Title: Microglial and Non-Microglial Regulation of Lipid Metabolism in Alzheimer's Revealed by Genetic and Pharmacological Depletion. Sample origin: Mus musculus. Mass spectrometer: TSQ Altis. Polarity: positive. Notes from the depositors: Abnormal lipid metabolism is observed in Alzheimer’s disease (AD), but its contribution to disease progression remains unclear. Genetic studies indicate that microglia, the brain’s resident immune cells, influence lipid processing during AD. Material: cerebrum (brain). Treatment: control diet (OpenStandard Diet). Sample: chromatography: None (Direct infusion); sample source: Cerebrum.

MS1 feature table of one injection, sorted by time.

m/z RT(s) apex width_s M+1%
914.5 341 3.9e5 10 78
717.4 341 3.3e5 19 -
945.8 341 3.1e5 6 -
867.7 342 3.1e5 296 -
897.7 343 4.6e5 9 -
745.2 343 3.9e5 22 -
896.6 344 4.6e5 27 -
895.4 344 4.1e5 94 -
718.6 344 3.7e5 44 -
892.6 344 3.6e5 55 -
858.8 344 3.5e5 6 -
884.6 345 4.4e5 374 -
872.6 345 4.1e5 33 -
717.9 345 3.0e5 20 -
877.4 345 3.6e5 10 -
615.2 345 3.0e5 25 -
944.7 346 3.5e5 58 79
888.3 347 3.3e5 12 -
873.7 347 3.1e5 18 -
950.6 348 3.0e5 66 -
750.7 349 7.5e5 9 -
674.8 349 4.0e5 6 -
722.5 349 8.5e5 53 -
859.6 349 4.4e5 83 -
873.5 349 3.1e5 35 -
914.1 350 3.0e5 8 -
615.7 351 3.2e5 7 -
874.7 352 3.6e5 14 -
687.8 352 3.3e5 34 -
870.1 353 3.6e5 10 -
926.1 353 3.1e5 9 -
972.1 353 3.0e5 21 80
900.9 354 3.1e5 8 -
654.2 354 3.8e5 6 -
678.1 354 3.3e5 7 -
933.6 354 3.0e5 35 -
998.7 354 2.9e5 50 -
826.2 355 4.3e5 6 -
970.8 355 3.1e5 18 -
938.4 355 3.1e5 24 -
868.8 356 3.1e5 12 -
910.1 356 3.0e5 14 -
922.7 356 3.0e5 15 -
829.1 357 3.8e5 6 -
865.6 357 3.7e5 353 -
624.2 358 4.7e5 15 -
898.1 358 3.6e5 8 -
969.1 358 3.1e5 21 -
966.1 358 3.0e5 18 -
916.3 358 3.0e5 22 -
983.7 359 3.1e5 32 -
717.7 360 3.6e5 26 -
895.1 360 3.4e5 10 -
732.2 360 3.1e5 4 -
970.4 361 3.8e5 42 -
871.6 361 3.8e5 26 -
716.5 361 3.6e5 52 -
910.9 361 3.2e5 20 -
891.9 361 3.1e5 39 -
704.2 362 3.6e5 12 -
920.5 362 3.6e5 22 -
877.6 362 3.5e5 35 -
691.2 362 3.4e5 10 -
876.2 362 3.2e5 18 -
922.4 362 3.1e5 45 -
990.6 362 3.1e5 34 -
884.9 362 3.5e5 10 -
712.9 362 3.3e5 6 -
946.6 362 3.2e5 44 -
952.9 362 3.2e5 10 -
926.5 362 3.1e5 35 90
896.6 363 4.4e5 8 -
745.5 363 4.4e5 66 -
689.3 363 3.5e5 27 -
911.8 364 3.4e5 42 -
878.2 364 3.3e5 7 -
945.2 364 3.0e5 6 -
845.6 365 4.7e5 69 -
888.6 365 4.4e5 63 -
880.6 365 4.0e5 366 78
902.4 365 3.5e5 26 -
954.6 365 3.2e5 217 -
645.2 366 3.5e5 2 -
688.5 366 3.2e5 69 -
874.5 366 3.7e5 23 -
687.7 366 3.4e5 10 -
647.6 367 3.2e5 34 -
749.0 368 6.5e5 15 -
882.6 368 4.2e5 45 -
893.5 368 3.4e5 29 -
978.9 368 3.2e5 11 -
615.5 368 3.1e5 11 -
746.5 369 1.2e6 51 -
730.7 369 5.6e5 13 -
624.3 369 5.0e5 12 -
727.6 369 4.1e5 67 -
896.2 369 3.8e5 8 -
910.6 369 3.7e5 355 -
971.6 369 3.4e5 19 -
878.4 369 3.4e5 6 -
